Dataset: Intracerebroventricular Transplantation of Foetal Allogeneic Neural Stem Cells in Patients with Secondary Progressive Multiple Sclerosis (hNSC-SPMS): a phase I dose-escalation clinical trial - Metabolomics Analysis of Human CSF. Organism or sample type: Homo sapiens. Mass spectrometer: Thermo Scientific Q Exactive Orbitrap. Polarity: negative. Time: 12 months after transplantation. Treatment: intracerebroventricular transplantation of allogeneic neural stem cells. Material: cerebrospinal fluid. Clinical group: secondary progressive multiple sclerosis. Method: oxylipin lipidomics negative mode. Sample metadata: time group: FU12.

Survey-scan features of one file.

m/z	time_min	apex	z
509.100	4.84	1.1e6	1
343.053	4.84	4.3e5	-
373.045	4.84	1.9e7	1
463.095	4.84	1.6e6	1
301.006	4.84	1.0e6	1
419.051	4.84	6.8e5	1
441.033	4.84	4.7e5	1
228.966	4.84	4.3e5	-
445.085	4.84	4.1e5	1
297.047	4.86	5.2e6	-
298.046	4.86	8.8e5	-
299.044	4.86	6.9e5	-
433.103	4.87	1.3e6	1
299.026	4.89	5.2e5	-
447.064	4.89	1.5e6	1
493.070	4.90	3.8e5	1
540.331	4.94	8.0e5	1
463.096	4.94	3.1e5	1
373.045	4.95	3.9e6	1
599.060	4.95	4.4e5	1
339.200	4.96	1.5e6	1
493.070	4.97	5.7e5	1
371.066	4.99	1.5e6	1
373.045	5.01	5.2e6	1
387.097	5.01	1.9e6	1
433.103	5.01	8.8e5	1
301.006	5.02	3.4e5	-
566.347	5.02	3.7e5	1
447.064	5.03	1.5e6	1
225.007	5.03	1.2e6	-
493.070	5.08	3.1e6	1
585.099	5.11	1.4e6	1
517.031	5.11	1.0e6	1
304.964	5.11	4.1e5	-
449.043	5.11	1.2e7	1
521.083	5.11	3.8e6	1
599.060	5.11	1.7e6	1
495.049	5.11	1.5e6	1
575.070	5.11	1.4e6	1
377.004	5.11	1.1e6	1
567.088	5.11	9.0e5	1
423.009	5.11	4.5e5	1
629.126	5.11	3.1e5	1
681.297	5.12	4.0e6	1
655.422	5.12	5.5e5	1
657.138	5.12	5.1e5	1
371.066	5.20	7.9e5	1
447.064	5.27	1.6e6	1
357.014	5.27	8.2e5	1
112.984	5.28	4.5e5	-
100.932	5.28	4.2e5	-
223.375	5.29	1.6e6	1
239.445	5.29	1.6e6	1
222.683	5.29	1.5e6	-
238.677	5.29	1.5e6	-
359.084	5.29	1.3e6	1
317.071	5.29	9.9e5	-
209.067	5.29	7.6e5	-
313.657	5.29	5.4e5	1
312.505	5.29	5.1e5	-
211.046	5.29	4.3e5	-
206.996	5.29	3.3e5	-
223.028	5.29	3.7e8	-
239.059	5.29	3.6e8	-
313.079	5.29	1.4e8	1
240.059	5.29	5.0e7	1
224.027	5.29	4.6e7	1
165.040	5.29	4.1e7	1
241.056	5.29	3.8e7	1
581.140	5.29	3.7e7	1
225.025	5.29	3.6e7	1
297.047	5.29	3.1e7	-
149.008	5.29	1.7e7	1
571.112	5.29	6.0e6	1
298.046	5.29	5.7e6	-
135.047	5.29	4.7e6	1
166.039	5.29	4.2e6	1
299.044	5.29	4.0e6	-
222.679	5.29	1.7e6	-
150.008	5.29	1.6e6	1
285.065	5.29	1.6e6	1
238.672	5.29	1.5e6	-
137.026	5.29	8.5e5	-
283.086	5.29	7.5e5	-
300.043	5.29	7.2e5	-
315.058	5.29	6.2e5	1
312.498	5.29	5.1e5	-
625.166	5.29	5.0e5	1
377.273	5.29	4.8e5	-
589.086	5.30	3.8e5	1
463.059	5.31	2.9e6	1
521.083	5.31	9.9e5	1
387.061	5.31	4.7e5	1
449.043	5.33	7.2e5	1
523.062	5.34	5.9e5	1
299.026	5.35	1.1e6	-
463.059	5.39	2.2e6	1
371.066	5.39	7.7e5	1
599.060	5.40	2.5e6	1
645.066	5.40	9.7e5	1
635.037	5.40	5.3e5	1
509.010	5.40	4.2e5	1
449.312	5.43	7.2e5	1
523.062	5.44	1.2e6	1
447.064	5.45	3.8e5	1
671.100	5.48	7.2e6	1
707.077	5.48	3.8e5	1
581.049	5.48	3.7e5	1
327.233	5.51	3.1e5	1
375.275	5.52	2.4e6	1
365.246	5.52	4.4e5	1
299.027	5.55	1.9e6	-
300.026	5.55	3.5e5	1
707.077	5.56	7.2e5	1
671.100	5.57	8.6e6	1
717.106	5.57	3.4e6	1
731.157	5.57	6.1e5	1
581.049	5.57	4.9e5	1
567.088	5.58	2.7e6	1
447.064	5.59	2.3e6	1
375.275	5.59	1.4e6	1
255.233	5.59	5.8e5	1
365.246	5.59	5.5e5	1
599.060	5.60	6.2e5	1
473.282	5.60	4.7e5	1
593.122	5.63	2.4e6	1
299.026	5.63	2.0e6	-
300.025	5.63	3.7e5	-
461.116	5.63	3.2e8	1
507.121	5.63	1.4e8	1
389.077	5.63	1.1e7	1
371.066	5.63	6.8e6	1
465.109	5.63	6.4e6	1
497.093	5.63	5.6e6	1
511.116	5.63	3.0e6	1
551.148	5.63	1.7e6	1
743.140	5.63	1.7e6	1
435.082	5.63	1.0e6	1
417.072	5.63	9.9e5	1
445.085	5.63	8.9e5	1
460.076	5.63	6.3e5	-
373.045	5.63	6.2e5	1
597.080	5.63	5.8e5	1
317.037	5.63	4.6e5	-
683.173	5.63	4.3e5	-
282.995	5.63	4.1e5	-
684.174	5.63	3.7e5	-
359.084	5.63	3.3e5	1
565.164	5.63	3.2e5	1
524.110	5.63	3.2e5	1
460.094	5.64	6.7e5	-
501.087	5.64	5.3e5	1
508.315	5.64	5.1e5	-
521.082	5.66	2.3e6	1
611.133	5.66	3.1e5	1
599.060	5.68	9.1e5	1
313.079	5.69	6.9e7	1
165.040	5.69	4.6e7	1
655.159	5.69	2.3e7	1
239.059	5.69	1.7e7	1
223.028	5.69	1.6e7	1
149.008	5.69	1.2e7	1
297.047	5.69	1.1e7	-
166.039	5.69	4.5e6	1
387.097	5.69	2.7e6	1
671.100	5.69	2.5e6	1
240.058	5.69	2.2e6	1
224.027	5.69	2.1e6	1
298.046	5.69	2.0e6	-
645.131	5.69	1.8e6	1
299.044	5.69	1.5e6	-
150.008	5.69	1.1e6	1
317.072	5.69	4.5e5	-
313.657	5.69	3.7e5	-
137.026	5.69	3.5e5	-
165.261	5.69	3.4e5	1
135.047	5.69	2.7e6	-
209.067	5.69	9.4e5	1
521.083	5.77	3.0e7	1
611.133	5.77	5.4e6	1
567.088	5.77	3.4e6	1
647.110	5.77	1.6e6	1
449.043	5.77	1.4e6	1
525.077	5.77	1.0e6	1
491.090	5.77	9.7e5	1
495.049	5.77	6.0e5	1
593.123	5.77	4.4e5	1
674.129	5.77	4.0e5	1
377.004	5.77	3.2e5	1
657.138	5.77	1.6e6	1
445.085	5.78	7.4e6	1
581.141	5.78	1.3e6	1
535.135	5.78	5.9e5	-
373.045	5.78	5.6e5	1
536.135	5.78	3.5e5	-
731.067	5.78	3.3e5	1
165.040	5.79	3.1e7	1
149.008	5.79	8.4e6	1
729.178	5.79	8.2e6	1
166.040	5.79	3.0e6	1
387.097	5.79	1.9e6	1
150.008	5.79	9.3e5	1
209.067	5.79	8.0e5	1
717.106	5.79	7.6e5	1
707.077	5.80	4.7e5	1
669.120	5.81	5.0e5	1
595.102	5.82	4.4e6	1
505.051	5.82	6.2e5	1
223.028	5.83	1.6e7	1
239.059	5.83	1.4e7	1
671.100	5.83	5.5e6	1
224.027	5.83	1.9e6	1
240.058	5.83	1.7e6	1
535.099	5.83	1.6e6	1
685.116	5.85	3.5e5	1
519.103	5.86	3.3e5	1
789.145	5.88	1.3e6	1
729.178	5.89	3.6e6	1
593.122	5.90	1.7e7	1
743.140	5.90	8.3e6	1
683.173	5.90	2.3e6	1
639.128	5.90	8.9e5	1
